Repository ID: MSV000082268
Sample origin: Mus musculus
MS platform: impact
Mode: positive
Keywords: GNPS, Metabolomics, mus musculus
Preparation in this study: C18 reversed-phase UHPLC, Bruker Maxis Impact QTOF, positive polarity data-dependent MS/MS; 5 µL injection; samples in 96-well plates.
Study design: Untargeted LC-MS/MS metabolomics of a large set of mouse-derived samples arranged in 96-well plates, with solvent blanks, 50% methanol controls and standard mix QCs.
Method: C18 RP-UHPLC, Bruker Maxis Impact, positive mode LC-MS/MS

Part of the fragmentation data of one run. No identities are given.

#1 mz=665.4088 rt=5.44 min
(622.0291, 6)
(665.4090, 100)

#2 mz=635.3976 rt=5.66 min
(563.3755, 18)
(564.3789, 7)
(565.3830, 2)
(635.3973, 100)

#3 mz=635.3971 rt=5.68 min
(563.3779, 19)
(564.3827, 6)
(565.3859, 1)
(635.3981, 100)

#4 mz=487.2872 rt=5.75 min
(331.1766, 4)
(353.2336, 1)
(387.2349, 2)
(389.2131, 1)
(429.2819, 22)
(430.2845, 5)
(431.2941, 1)
(445.2397, 3)
(446.2432, 1)
(487.2879, 100)

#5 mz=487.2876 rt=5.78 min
(353.2283, 1)
(389.2159, 2)
(429.2811, 26)
(430.2782, 2)
(445.2407, 4)
(446.2380, 2)
(487.2868, 100)

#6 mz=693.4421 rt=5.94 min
(621.4185, 10)
(622.4228, 3)
(691.3616, 3)
(693.4396, 100)

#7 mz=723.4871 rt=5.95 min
(723.4875, 100)

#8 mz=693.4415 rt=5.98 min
(621.4189, 9)
(622.0266, 1)
(622.4215, 4)
(693.4408, 100)

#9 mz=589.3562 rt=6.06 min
(375.1996, 2)
(433.2423, 2)
(531.3474, 7)
(547.3027, 2)
(589.3552, 100)

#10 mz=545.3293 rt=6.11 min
(331.1722, 1)
(389.2182, 2)
(445.2694, 1)
(447.2549, 1)
(487.3257, 12)
(488.3281, 5)
(489.3332, 1)
(503.2816, 1)
(545.3293, 100)

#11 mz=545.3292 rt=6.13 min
(331.1673, 3)
(361.2730, 4)
(389.2093, 4)
(469.3161, 2)
(487.3234, 19)
(488.3299, 5)
(503.2814, 3)
(545.3303, 100)

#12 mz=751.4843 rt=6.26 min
(679.4624, 6)
(680.4669, 2)
(711.9086, 2)
(729.9413, 2)
(749.4030, 1)
(751.4823, 100)

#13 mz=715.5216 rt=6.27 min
(59.0508, 6)
(115.0699, 8)
(117.0889, 100)
(118.0919, 15)
(157.1189, 9)
(175.1310, 76)
(176.1358, 10)
(200.0975, 4)
(233.1725, 28)
(234.1748, 6)
(268.2276, 6)
(291.2153, 10)
(622.0297, 6)
(713.3938, 12)
(713.9024, 12)

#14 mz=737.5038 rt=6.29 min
(737.5033, 100)

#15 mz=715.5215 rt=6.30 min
(59.0501, 4)
(99.0783, 7)
(115.0727, 16)
(117.0892, 100)
(118.0930, 6)
(175.1307, 55)
(176.1338, 7)
(233.1715, 12)
(291.2167, 9)
(519.1552, 3)
(622.0289, 5)
(713.3851, 8)

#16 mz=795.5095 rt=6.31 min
(117.0512, 1)
(540.0100, 1)
(602.0222, 1)
(622.0284, 1)
(711.9266, 1)
(729.9339, 2)
(731.9296, 1)
(753.4597, 1)
(793.4386, 1)
(793.9416, 1)
(795.5094, 100)

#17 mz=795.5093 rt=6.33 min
(540.0012, 2)
(622.0256, 2)
(709.9316, 2)
(711.9240, 5)
(713.9271, 1)
(729.9386, 8)
(731.9337, 2)
(795.5101, 100)

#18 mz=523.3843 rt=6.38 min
(81.0685, 12)
(97.0625, 9)
(99.0776, 41)
(115.0734, 62)
(117.0877, 18)
(157.1202, 100)
(158.1232, 12)
(175.1296, 9)
(251.1834, 5)

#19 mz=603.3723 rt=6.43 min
(115.9585, 1)
(389.2183, 1)
(503.3189, 1)
(527.3558, 1)
(545.3650, 10)
(546.3724, 2)
(561.3173, 2)
(600.3691, 1)
(600.8785, 2)
(603.3729, 100)

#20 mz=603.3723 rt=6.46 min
(545.3667, 10)
(546.3602, 3)
(600.3746, 6)
(600.8789, 4)
(603.3718, 100)

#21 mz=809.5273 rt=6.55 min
(737.5025, 3)
(809.5256, 100)

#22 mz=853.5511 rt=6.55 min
(117.0537, 1)
(622.0317, 1)
(811.5054, 1)
(853.5507, 100)

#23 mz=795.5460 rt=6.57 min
(729.9360, 1)
(795.5458, 100)

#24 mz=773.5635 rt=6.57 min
(59.0502, 6)
(115.0733, 10)
(117.0889, 100)
(175.1301, 75)
(176.1348, 4)
(233.1737, 26)
(234.1730, 6)
(291.2202, 5)
(292.2168, 4)
(729.9413, 4)

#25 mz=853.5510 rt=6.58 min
(118.0577, 1)
(853.5513, 100)

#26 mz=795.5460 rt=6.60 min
(729.9402, 1)
(795.5457, 100)

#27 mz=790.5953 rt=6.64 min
(115.0720, 24)
(117.0886, 77)
(175.1306, 100)
(176.1357, 25)
(233.1721, 43)
(291.2087, 29)
(709.9249, 30)
(711.9254, 36)
(727.9374, 26)
(729.9359, 79)

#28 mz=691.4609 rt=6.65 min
(115.9594, 1)
(622.0278, 3)
(691.4613, 100)

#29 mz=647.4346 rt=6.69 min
(647.3068, 1)
(647.4350, 100)

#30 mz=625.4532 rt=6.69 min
(393.9693, 3)
(455.9856, 3)
(475.9929, 3)
(477.9880, 5)
(540.0068, 12)
(541.0095, 2)
(558.0173, 5)
(622.0295, 100)
(623.0329, 22)

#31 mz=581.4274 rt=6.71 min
(97.0673, 5)
(99.0779, 30)
(101.0937, 3)
(115.0735, 42)
(117.0885, 10)
(157.1198, 100)
(158.1248, 12)
(215.1623, 3)
(233.1712, 3)
(251.1822, 3)

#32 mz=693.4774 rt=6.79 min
(622.0339, 3)
(693.4794, 100)

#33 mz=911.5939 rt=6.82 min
(117.0519, 3)
(622.0315, 1)
(911.5948, 100)

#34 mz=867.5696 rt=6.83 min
(622.0387, 2)
(867.5679, 100)

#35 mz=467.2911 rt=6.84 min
(155.0080, 5)
(174.0892, 5)
(194.0906, 4)
(223.1114, 5)
(289.1363, 4)
(290.1738, 7)
(292.2990, 36)
(293.2996, 14)
(467.2914, 100)

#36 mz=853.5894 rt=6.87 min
(853.4302, 1)
(853.5891, 100)

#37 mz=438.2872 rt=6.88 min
(117.0895, 3)
(174.0919, 3)
(191.0577, 3)
(203.1113, 8)
(231.0905, 4)
(232.1293, 3)
(347.1746, 5)
(405.2153, 4)
(406.7562, 4)
(435.2747, 9)
(435.7792, 10)
(436.2793, 7)
(438.2880, 100)

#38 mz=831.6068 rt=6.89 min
(59.0511, 4)
(99.0788, 7)
(100.0828, 4)
(115.0742, 13)
(117.0886, 100)
(118.0919, 5)
(135.0956, 4)
(157.1209, 5)
(159.1373, 5)
(175.1306, 86)
(176.1305, 8)
(233.1734, 39)
(291.2152, 14)
(622.0312, 4)

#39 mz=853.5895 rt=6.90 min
(851.5349, 1)
(853.5898, 100)

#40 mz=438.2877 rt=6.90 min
(173.0462, 5)
(174.0901, 6)
(203.1089, 13)
(229.0732, 4)
(249.1010, 4)
(252.1457, 5)
(289.1317, 4)
(347.1726, 4)
(405.2177, 7)
(435.2784, 10)
(435.7843, 9)
(438.2878, 100)

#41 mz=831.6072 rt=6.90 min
(59.0505, 6)
(97.0645, 4)
(99.0810, 11)
(115.0743, 11)
(117.0892, 100)
(118.0915, 8)
(133.0839, 5)
(157.1210, 13)
(175.1319, 60)
(176.1342, 8)
(233.1721, 27)
(234.1745, 6)
(622.0321, 5)
(829.5012, 6)

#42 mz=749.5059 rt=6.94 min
(357.1436, 1)
(729.9395, 1)
(749.5037, 100)

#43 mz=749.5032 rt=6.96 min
(133.0815, 2)
(749.5046, 100)

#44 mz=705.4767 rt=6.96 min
(111.0424, 2)
(705.4770, 100)

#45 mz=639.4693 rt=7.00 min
(81.0689, 7)
(97.0648, 4)
(99.0788, 30)
(100.0809, 4)
(115.0744, 38)
(117.0905, 14)
(157.1205, 100)
(158.1236, 10)
(175.1315, 6)
(215.1618, 4)
(233.1693, 5)
(309.2254, 4)
(357.1475, 4)
(636.9116, 5)

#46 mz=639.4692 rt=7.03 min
(81.0688, 3)
(97.0635, 3)
(99.0789, 32)
(100.0831, 2)
(101.0935, 3)
(115.0733, 37)
(117.0892, 10)
(157.1203, 100)
(158.1242, 14)
(175.1292, 4)
(215.1624, 9)
(233.1759, 2)

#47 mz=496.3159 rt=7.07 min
(117.0531, 3)
(173.0634, 4)
(194.0877, 5)
(223.1108, 3)
(252.1264, 4)
(339.2207, 4)
(357.2321, 6)
(496.3120, 100)

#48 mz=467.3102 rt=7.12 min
(194.1051, 2)
(203.1093, 4)
(289.1312, 2)
(307.1393, 2)
(365.1804, 2)
(464.3023, 7)
(464.8008, 5)
(467.3091, 100)

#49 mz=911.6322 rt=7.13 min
(117.0879, 1)
(911.6313, 100)

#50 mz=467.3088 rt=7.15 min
(174.0878, 2)
(191.0579, 1)
(194.0991, 1)
(203.1098, 2)
(245.0641, 1)
(249.0964, 1)
(252.1413, 1)
(309.1476, 2)
(311.1493, 1)
(327.1611, 3)
(328.1626, 1)
(335.1652, 6)
(347.1690, 3)
(353.1737, 2)
(354.1774, 1)
(363.1591, 1)
(365.1776, 4)
(383.1870, 8)
(401.1989, 4)
(405.2177, 1)
(419.2010, 1)
(464.3007, 6)
(464.8022, 6)
(467.3091, 100)

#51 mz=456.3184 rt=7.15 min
(117.0900, 100)
(175.1312, 81)
(255.1584, 39)
(313.1990, 56)
(331.2090, 57)
(335.1669, 36)
(371.2363, 31)
(383.1934, 30)
(389.2520, 84)
(401.1972, 42)
(447.2887, 50)
